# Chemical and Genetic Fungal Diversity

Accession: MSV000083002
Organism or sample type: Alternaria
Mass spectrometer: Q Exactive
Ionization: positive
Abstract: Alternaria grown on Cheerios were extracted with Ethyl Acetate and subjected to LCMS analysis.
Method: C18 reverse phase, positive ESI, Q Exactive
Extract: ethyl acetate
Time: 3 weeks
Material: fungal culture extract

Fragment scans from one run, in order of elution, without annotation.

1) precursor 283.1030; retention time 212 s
{"ms2": [[283.1026,55],[278.0973,8],[265.1194,4],[261.0904,6],[260.0868,100],[242.0758,6],[238.1073,4],[224.1281,3],[222.1120,11],[220.1156,6],[219.1124,31],[204.1014,7],[188.0548,3],[178.0858,10],[177.0882,8],[163.0499,17],[152.0340,4],[151.0498,5],[126.0548,4],[111.0803,7],[100.0391,4],[85.0646,4]]}

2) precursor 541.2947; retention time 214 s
{"ms2": [[500.1218,3],[456.1303,5],[315.1768,10],[301.1612,18],[289.1612,5],[284.1541,4],[283.1507,60],[271.1512,7],[269.1348,5],[258.0645,6],[253.1401,5],[239.1246,29],[227.1247,5],[209.1143,3],[208.1019,4],[207.0985,93],[196.1022,3],[195.0985,100],[177.0879,75],[165.0880,78],[163.0723,27],[151.0724,8]]}

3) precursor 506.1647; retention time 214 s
{"ms2": [[323.1592,3],[305.0652,3],[296.1678,4],[295.1644,18],[274.0781,2],[273.0752,9],[268.1734,3],[267.1699,15],[261.0754,5],[185.1001,6],[184.0965,100],[168.1015,4],[167.0700,5],[153.0882,3],[151.0724,6],[139.0748,8],[125.0595,4],[84.0806,2]]}

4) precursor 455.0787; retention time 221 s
{"ms2": [[455.0834,5],[437.0677,5],[342.1413,13],[334.0790,2],[333.0748,16],[324.1310,6],[322.1367,3],[317.0764,5],[316.0712,45],[315.0644,82],[307.0593,6],[305.0798,3],[303.0645,3],[288.0745,16],[287.0696,100],[259.0748,4],[257.0891,20],[205.0580,4]]}

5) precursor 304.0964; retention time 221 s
{"ms2": [[281.0801,8],[276.0761,11],[275.0546,3],[269.0437,2],[263.0541,2],[262.1047,8],[261.0746,6],[260.0886,4],[259.0627,4],[258.0650,42],[257.0439,8],[243.0643,3],[240.0534,6],[232.0681,10],[231.0647,27],[219.0647,12],[213.0544,3],[203.0700,3],[191.0699,3],[114.0629,2],[113.0594,100],[69.0335,3]]}

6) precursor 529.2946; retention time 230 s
{"ms2": [[433.2157,10],[357.1626,7],[315.1767,10],[301.1613,17],[283.1508,60],[271.1511,7],[269.1353,15],[253.1402,13],[239.1245,25],[237.1090,8],[225.1091,11],[223.1296,16],[209.1144,9],[208.1019,9],[207.0985,100],[195.0985,56],[183.0987,9],[177.0880,82],[165.0880,42],[163.0723,21],[153.0880,9],[151.0724,11]]}

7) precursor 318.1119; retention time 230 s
{"ms2": [[300.1420,3],[299.1382,9],[295.0958,12],[290.0906,22],[277.0854,3],[273.0835,6],[272.0801,84],[254.0691,11],[236.0573,3],[229.0745,2],[152.0704,2],[149.0789,13],[148.0754,100],[120.0806,15]]}

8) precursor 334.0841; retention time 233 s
{"ms2": [[334.0845,23],[315.0636,4],[312.0710,2],[311.0682,22],[305.0796,3],[294.0605,9],[293.0577,100],[292.0627,2],[289.0552,4],[288.0522,64],[287.0671,2],[275.0909,4],[271.0446,4],[270.0418,60],[257.0805,7],[252.0303,6],[176.9842,4],[158.9736,8]]}

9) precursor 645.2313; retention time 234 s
{"ms2": [[449.1309,12],[448.1278,100],[393.0681,10],[392.0653,99],[374.0548,5],[350.0547,3],[345.0156,7],[336.0032,17],[334.9941,2],[278.9813,2]]}

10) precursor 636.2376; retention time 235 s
{"ms2": [[636.2377,100],[579.1672,2],[472.1307,2],[458.1462,10],[457.1439,66],[456.1495,5],[442.0837,6],[440.1361,3],[439.1333,15],[415.1332,2],[410.0929,2],[401.0807,2],[400.0729,2],[383.0710,2],[362.0709,2],[279.0511,1],[278.0496,14],[180.1015,5],[138.0911,2],[124.0391,4]]}

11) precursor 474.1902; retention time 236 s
{"ms2": [[474.1894,4],[451.1742,2],[434.1663,13],[433.1631,100],[295.0956,9],[290.0903,15],[277.0849,3],[273.0833,6],[272.0799,94],[254.0691,17],[236.0574,5],[229.0741,3],[211.0637,2]]}

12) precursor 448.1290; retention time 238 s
{"ms2": [[448.1270,55],[431.1249,5],[430.2211,3],[406.1655,4],[405.1621,13],[393.0684,13],[392.0653,100],[374.0550,6],[350.0546,4],[345.0157,11],[337.0057,2],[336.0502,3],[336.0033,23],[334.9948,3],[293.9924,3],[280.0495,2],[278.9817,4],[237.0920,3],[236.0888,15],[194.0778,2],[193.0705,5],[180.1015,4]]}

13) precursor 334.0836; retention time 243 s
{"ms2": [[334.0840,14],[312.0706,2],[311.0681,21],[294.0605,9],[293.0575,100],[289.0552,5],[288.0522,66],[271.0442,4],[270.0417,62],[252.0304,6],[176.9842,3],[158.9735,8],[86.0963,2]]}

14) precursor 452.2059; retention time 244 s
{"ms2": [[452.2032,100],[434.1923,4],[433.1645,2],[423.1967,4],[422.1927,23],[416.1821,3],[408.1775,2],[404.1823,3],[386.1715,2],[339.0974,5],[324.1198,11],[319.1869,2],[302.1800,2],[301.1767,13],[283.1664,6],[272.1698,2],[272.0801,2],[271.1664,13],[253.1562,2],[210.0540,1],[198.1122,2],[192.0264,5]]}

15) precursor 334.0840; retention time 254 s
{"ms2": [[334.0838,18],[312.0715,3],[311.0681,21],[305.1938,3],[294.0605,10],[293.0576,100],[289.0544,7],[288.0523,65],[271.0445,5],[270.0418,64],[252.0304,7],[188.0551,2],[176.9841,4],[164.1512,3],[158.9736,8]]}

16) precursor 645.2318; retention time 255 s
{"ms2": [[449.1308,12],[448.1281,100],[393.0684,10],[392.0656,98],[374.0552,5],[350.0545,3],[345.0158,6],[336.0033,14],[334.9951,2],[278.9819,2]]}

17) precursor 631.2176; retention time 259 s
{"ms2": [[449.1313,5],[448.1282,44],[435.1157,11],[434.1125,100],[433.1663,3],[405.0739,2],[393.0682,4],[392.0656,55],[379.0529,8],[378.0499,81],[360.0393,4],[345.0163,8],[336.0408,3],[336.0028,11],[334.9969,3],[278.9817,2],[272.0804,3],[215.1277,3]]}

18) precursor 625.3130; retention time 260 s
{"ms2": [[625.3130,15],[596.3048,8],[595.3022,49],[564.2777,14],[563.2757,94],[531.2509,13],[399.1952,15],[370.1890,4],[369.1847,45],[368.1726,3],[367.1693,30],[338.1620,8],[337.1587,87],[325.1582,4],[293.1328,13],[283.1508,3],[261.1065,21],[250.1093,5],[249.1066,100],[217.0804,31],[207.0984,8],[177.0879,5]]}

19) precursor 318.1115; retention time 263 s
{"ms2": [[295.0957,17],[290.0905,27],[277.0855,4],[273.0835,7],[272.0800,100],[254.0691,12],[236.0575,4],[229.0738,3],[135.0997,6],[134.0962,43],[128.1068,4],[86.0963,4]]}

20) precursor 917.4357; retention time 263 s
{"ms2": [[698.2490,4],[471.2168,16],[470.2136,100],[469.2430,3],[454.2195,5],[437.2147,4],[427.1902,4],[426.1874,27]]}

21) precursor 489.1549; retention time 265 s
{"ms2": [[489.1551,2],[449.1309,11],[448.1277,79],[393.0681,11],[392.0652,100],[391.0571,4],[374.0548,5],[350.0549,4],[345.0157,9],[336.0030,20],[334.9947,3],[278.9817,3]]}

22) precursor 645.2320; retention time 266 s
{"ms2": [[449.1310,11],[448.1279,100],[393.0683,9],[392.0654,94],[374.0552,4],[350.0546,3],[345.0155,6],[336.0031,15],[334.9949,2]]}

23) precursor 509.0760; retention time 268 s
{"ms2": [[509.0756,100],[480.0369,2],[468.1983,2],[454.0161,8],[453.0130,67],[452.0052,5],[438.0256,1],[429.0123,2],[425.0193,3],[424.0097,2],[414.0020,3],[411.0020,2],[409.9941,3],[396.9976,8],[388.0227,3],[383.0081,5],[348.9986,4],[347.9917,11],[331.9965,3],[330.9885,3],[259.0596,4]]}

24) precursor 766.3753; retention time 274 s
{"ms2": [[438.2177,15],[437.2147,100],[401.1937,4],[353.1542,4],[352.1509,34]]}

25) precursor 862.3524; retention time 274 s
{"ms2": [[665.2480,3],[622.1935,3],[449.1309,13],[448.1278,100],[393.0681,10],[392.0653,89],[391.0585,2],[374.0549,4],[345.0156,5],[336.0031,13],[334.9949,2]]}

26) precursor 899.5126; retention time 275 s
{"ms2": [[486.2900,5],[485.2862,31],[438.2176,15],[437.2147,100],[401.1936,4]]}

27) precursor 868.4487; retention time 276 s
{"ms2": [[455.2222,10],[454.2188,80],[453.2001,2],[452.2019,3],[440.2334,3],[439.2301,13],[438.2180,16],[437.2149,100],[436.2101,2],[410.1923,9],[401.1941,3],[226.0318,5]]}

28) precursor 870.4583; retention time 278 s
{"ms2": [[455.2218,7],[454.2187,23],[440.2334,14],[439.2302,100],[438.2183,5],[437.2148,5],[410.1926,5],[403.2094,2]]}

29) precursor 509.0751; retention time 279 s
{"ms2": [[509.0757,100],[480.0366,2],[454.0162,7],[453.0131,67],[452.0052,4],[449.1314,3],[438.0274,2],[429.0133,2],[425.0186,2],[414.0018,3],[411.0024,2],[409.9944,3],[396.9970,7],[393.0683,3],[388.0227,3],[383.0086,5],[348.9981,3],[347.9917,10],[331.9969,3],[330.9887,3],[198.1121,3],[152.0564,3]]}

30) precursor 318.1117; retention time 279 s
{"ms2": [[318.1131,4],[313.1057,3],[301.0858,3],[296.0990,2],[295.0958,25],[291.0949,2],[290.0906,28],[278.0492,3],[277.0850,5],[273.0836,6],[272.0801,100],[259.0597,4],[254.0693,12],[236.0580,4],[229.0744,3],[147.0913,3]]}

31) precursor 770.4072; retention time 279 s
{"ms2": [[448.1283,3],[440.2334,21],[439.2302,100],[438.2184,4],[437.2147,8],[424.2089,3],[403.2092,2],[356.1731,3],[355.1700,17],[354.1666,69],[210.0369,11]]}

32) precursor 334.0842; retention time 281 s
{"ms2": [[334.0843,27],[317.1740,3],[315.0501,4],[311.0681,21],[294.0598,9],[293.9926,2],[293.0576,100],[289.0547,5],[288.0522,65],[285.1480,2],[271.0440,4],[270.0417,62],[267.1372,2],[257.0803,16],[252.0305,6],[181.1220,3],[176.9841,4],[163.1113,4],[161.0957,2],[158.9736,8],[123.0437,3],[95.0490,2]]}

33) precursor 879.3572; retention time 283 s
{"ms2": [[682.2517,3],[664.2419,6],[646.2331,2],[467.1376,7],[449.1312,15],[448.1281,100],[419.1740,4],[402.0859,4],[393.0688,11],[392.0656,90],[387.1877,3],[374.0544,4],[345.0159,5],[336.0034,12]]}

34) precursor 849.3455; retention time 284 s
{"ms2": [[652.2419,20],[608.2170,13],[590.2061,14],[562.2101,7],[487.3021,37],[486.2896,5],[485.2872,15],[455.1384,10],[449.1317,13],[448.1283,98],[434.1126,14],[419.1746,27],[411.1112,8],[393.0664,9],[392.0655,100],[387.1882,91],[378.0494,10],[345.1777,39],[345.0155,5],[336.0029,14],[327.1671,5],[178.0837,10]]}

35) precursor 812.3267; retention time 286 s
{"ms2": [[574.2151,17],[573.2119,79],[518.1527,4],[517.1497,22],[449.1311,14],[448.1281,97],[437.1359,3],[419.1282,13],[407.1254,2],[393.0684,12],[392.0656,100],[391.0718,3],[374.0551,4],[368.0657,2],[351.0576,2],[350.0551,21],[345.0160,5],[336.0034,15],[334.9954,2],[322.0602,4]]}

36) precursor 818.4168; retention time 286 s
{"ms2": [[455.2222,18],[454.2189,100],[448.1287,2],[419.1741,2],[411.1961,4],[410.1928,24],[388.1911,10],[387.1881,77],[346.1808,4],[345.1776,37],[327.1672,4],[178.0836,11]]}

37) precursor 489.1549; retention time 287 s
{"ms2": [[449.1308,11],[448.1277,81],[393.0681,11],[392.0652,100],[391.0575,3],[374.0550,6],[350.0547,4],[345.0157,10],[336.0031,20],[334.9950,3],[278.9817,3]]}

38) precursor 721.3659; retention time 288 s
{"ms2": [[525.0747,3],[448.1297,3],[392.0653,3],[388.1939,13],[387.1882,100],[358.1696,13],[357.1665,96],[346.1810,5],[345.1777,43],[327.1673,5],[203.1040,15],[178.0835,14],[177.0520,17]]}

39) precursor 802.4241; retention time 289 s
{"ms2": [[454.2191,7],[448.1278,3],[439.2275,9],[438.2239,39],[420.2160,2],[394.1977,4],[392.0646,3],[388.1932,13],[387.1881,100],[357.1661,2],[346.1807,5],[345.1776,50],[327.1672,5],[210.0370,9],[178.0835,16]]}

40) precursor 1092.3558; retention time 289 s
{"ms2": [[449.1309,12],[448.1278,100],[393.0681,9],[392.0653,95],[374.0551,4],[350.0548,3],[345.0157,7],[336.0031,16],[334.9948,2]]}

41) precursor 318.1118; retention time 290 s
{"ms2": [[318.1121,4],[313.1063,3],[296.0984,2],[295.0959,27],[290.0907,29],[278.0489,3],[277.0850,6],[273.0835,6],[272.0802,100],[254.0692,12],[236.0577,4],[229.0741,3],[58.0653,3]]}

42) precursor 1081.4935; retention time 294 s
{"ms2": [[667.2653,100],[666.2563,86],[649.2553,41],[623.2361,23],[622.2314,77],[605.2266,31],[604.2219,75],[589.1969,13],[577.2329,16],[576.2272,48],[561.2125,23],[549.2301,14],[534.1897,22],[469.1536,49],[439.0777,26],[426.1342,17],[425.1274,28],[395.0517,34],[394.0439,24],[377.0406,15],[351.0626,13],[332.0810,15]]}

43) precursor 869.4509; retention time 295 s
{"ms2": [[455.2219,16],[454.2179,100],[453.2473,17],[439.2275,9],[438.2242,48],[410.1929,10],[394.1978,6],[226.0318,7]]}

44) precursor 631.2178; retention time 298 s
{"ms2": [[449.1311,6],[448.1277,43],[435.1150,12],[434.1124,100],[433.1191,4],[393.0682,6],[392.0654,55],[379.0518,8],[378.0497,78],[374.0523,2],[360.0404,4],[353.2279,2],[345.0154,8],[336.0404,3],[336.0028,12],[334.9951,3],[278.9819,3],[207.0985,2],[177.0880,2]]}

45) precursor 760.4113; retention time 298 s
{"ms2": [[448.1279,3],[439.2270,8],[438.2240,46],[394.1978,8],[392.0654,3],[346.1807,11],[345.1775,100],[178.0835,26]]}

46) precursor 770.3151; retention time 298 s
{"ms2": [[574.2144,20],[573.2117,100],[518.1522,8],[517.1494,48],[460.1517,5],[449.1307,9],[448.1278,54],[438.2238,4],[437.1353,6],[424.1286,4],[420.1279,4],[419.1259,37],[407.1253,6],[393.0687,8],[392.0653,68],[391.0835,7],[368.0655,6],[351.0577,5],[350.0550,49],[345.0154,4],[336.0030,10],[322.0601,15]]}

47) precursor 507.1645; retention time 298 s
{"ms2": [[489.1589,2],[449.1313,11],[448.1282,88],[438.2221,2],[393.0681,9],[392.0656,100],[391.0561,3],[374.0557,5],[350.0547,3],[345.0159,7],[336.0033,17],[334.9930,2],[315.0304,3],[199.1325,27],[149.0232,3],[109.1011,4],[95.0854,3],[81.0698,3],[67.0543,3]]}

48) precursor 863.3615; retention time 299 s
{"ms2": [[667.2618,3],[666.2583,19],[623.2347,4],[622.2314,19],[605.2238,3],[604.2217,17],[576.2266,12],[561.2116,4],[549.2261,3],[534.1897,4],[469.1534,14],[449.1323,11],[448.1282,97],[425.1268,7],[394.0443,5],[393.0683,10],[392.0655,100],[374.0555,4],[350.0549,3],[345.0158,5],[336.0031,14],[332.0807,4]]}

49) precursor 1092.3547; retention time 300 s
{"ms2": [[449.1310,10],[448.1278,100],[393.0682,8],[392.0654,86],[374.0551,4],[350.0548,2],[345.0156,6],[336.0031,14],[334.9944,2]]}

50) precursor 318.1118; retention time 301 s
{"ms2": [[318.1127,4],[313.1062,3],[296.0990,3],[295.0959,25],[290.0906,29],[278.0499,2],[277.0853,6],[273.0836,7],[272.0801,100],[254.0692,11],[236.0576,4],[229.0744,3],[188.0553,3],[149.1323,5],[138.0548,2]]}

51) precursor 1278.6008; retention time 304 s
{"ms2": [[863.3611,4],[667.2610,12],[666.2579,65],[623.2351,8],[622.2314,41],[605.2246,4],[604.2215,21],[589.1972,3],[576.2264,14],[561.2112,6],[549.2284,4],[534.1881,6],[469.1534,16],[449.1324,10],[448.1282,100],[425.1273,7],[394.0433,6],[393.0682,8],[392.0654,86],[345.0161,3],[336.0031,9],[332.0811,4]]}

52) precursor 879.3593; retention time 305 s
{"ms2": [[682.2515,12],[638.2260,11],[625.2175,6],[620.2177,6],[581.1934,6],[580.1867,6],[464.1263,12],[449.1312,16],[448.1283,100],[438.2237,13],[419.1740,9],[418.2488,5],[417.2460,11],[416.2420,19],[398.2309,7],[393.0679,13],[392.0657,92],[370.2379,5],[370.1182,9],[336.0034,12],[210.1117,5],[188.0556,6]]}

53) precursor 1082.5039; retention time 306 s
{"ms2": [[668.2684,23],[667.2646,100],[666.2581,39],[650.2584,11],[649.2553,51],[623.2364,19],[622.2316,22],[605.2272,33],[604.2216,24],[577.2336,17],[576.2278,15],[562.2216,12],[550.1661,10],[470.1596,14],[469.1534,19],[439.0784,32],[426.1345,15],[425.1267,11],[395.0517,37],[377.0405,16],[351.0623,14],[288.0523,10]]}

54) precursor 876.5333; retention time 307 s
{"ms2": [[462.1441,12],[448.1281,19],[438.2233,4],[417.2452,15],[416.2419,100],[406.0817,11],[398.2317,21],[392.0655,16],[380.2207,13],[370.2369,18],[354.2051,4],[336.1957,6],[229.1948,8],[227.1769,8],[213.1633,4],[210.1122,16],[201.1635,4],[188.0552,14],[173.1323,5],[170.0446,4],[166.0856,4],[152.0339,7]]}

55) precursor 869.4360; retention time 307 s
{"ms2": [[628.2082,2],[455.2010,13],[454.1995,100],[449.1321,2],[448.1280,8],[439.2273,12],[438.2240,77],[420.1781,2],[419.1747,10],[410.1957,3],[395.2021,2],[394.1979,9],[392.0655,7],[285.1819,10],[210.0370,6]]}

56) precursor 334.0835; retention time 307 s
{"ms2": [[334.0824,48],[315.0654,2],[312.0710,3],[311.0682,26],[304.0714,2],[294.0608,10],[293.9927,8],[293.0577,100],[292.9896,4],[289.0544,6],[288.0523,67],[271.0444,5],[270.0418,62],[252.0302,7],[213.9796,3],[176.9843,5],[158.9736,9]]}

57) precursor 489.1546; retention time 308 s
{"ms2": [[449.1308,11],[448.1276,78],[393.0680,12],[392.0652,100],[391.0575,3],[374.0548,6],[350.0547,4],[345.0156,10],[336.0030,21],[334.9949,3],[278.9816,3]]}

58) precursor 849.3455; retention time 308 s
{"ms2": [[666.2579,10],[652.2427,10],[622.2321,8],[608.2162,10],[604.2221,9],[590.2061,9],[562.2120,6],[469.1533,12],[448.1295,6],[439.2273,7],[438.2240,61],[435.1981,7],[435.1151,12],[434.1925,95],[434.1125,100],[419.1744,9],[394.1977,8],[392.0653,17],[390.1657,6],[379.0529,8],[378.0499,73],[265.1556,19]]}

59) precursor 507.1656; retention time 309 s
{"ms2": [[489.1554,3],[449.1307,12],[448.1281,94],[429.2972,3],[428.2851,4],[419.0885,3],[393.0680,10],[392.0656,100],[391.0587,3],[374.0551,5],[350.0542,3],[345.0159,8],[336.0034,16],[334.9946,3],[291.1960,3],[278.9814,2],[250.1787,2],[168.1018,2],[137.0595,2],[95.0489,2],[85.0645,2],[81.0697,2]]}

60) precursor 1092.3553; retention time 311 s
{"ms2": [[449.1307,12],[448.1277,100],[393.0682,9],[392.0652,90],[374.0549,4],[350.0546,2],[345.0157,6],[336.0029,15],[334.9950,2]]}

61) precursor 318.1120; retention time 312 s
{"ms2": [[318.1119,5],[313.1054,4],[296.0994,3],[295.0959,30],[291.0947,2],[290.0906,30],[278.0502,3],[277.0851,7],[273.0839,6],[272.0801,100],[254.0690,12],[236.0579,4],[229.0742,3],[211.0638,2],[188.0552,3],[149.1321,4],[81.0695,2]]}

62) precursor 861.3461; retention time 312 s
{"ms2": [[665.2457,11],[664.2424,61],[620.2158,20],[603.2093,4],[602.2060,16],[575.2139,18],[574.2108,98],[563.1945,4],[559.1876,7],[546.2172,4],[531.1938,7],[449.1307,11],[448.1278,100],[413.0783,12],[411.0616,4],[401.0537,4],[393.0682,9],[392.0654,97],[390.0710,4],[374.0552,4],[345.0195,5],[336.0030,14]]}

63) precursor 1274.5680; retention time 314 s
{"ms2": [[665.2454,13],[664.2423,96],[620.2162,9],[603.2090,2],[602.2056,14],[575.2137,16],[574.2108,100],[573.2191,2],[572.2159,2],[563.1949,4],[559.1884,6],[547.2039,3],[546.2173,4],[531.1943,6],[449.1313,3],[448.1279,27],[413.0781,9],[401.0544,3],[392.0655,23],[336.0029,3],[308.1763,2],[280.1816,2]]}
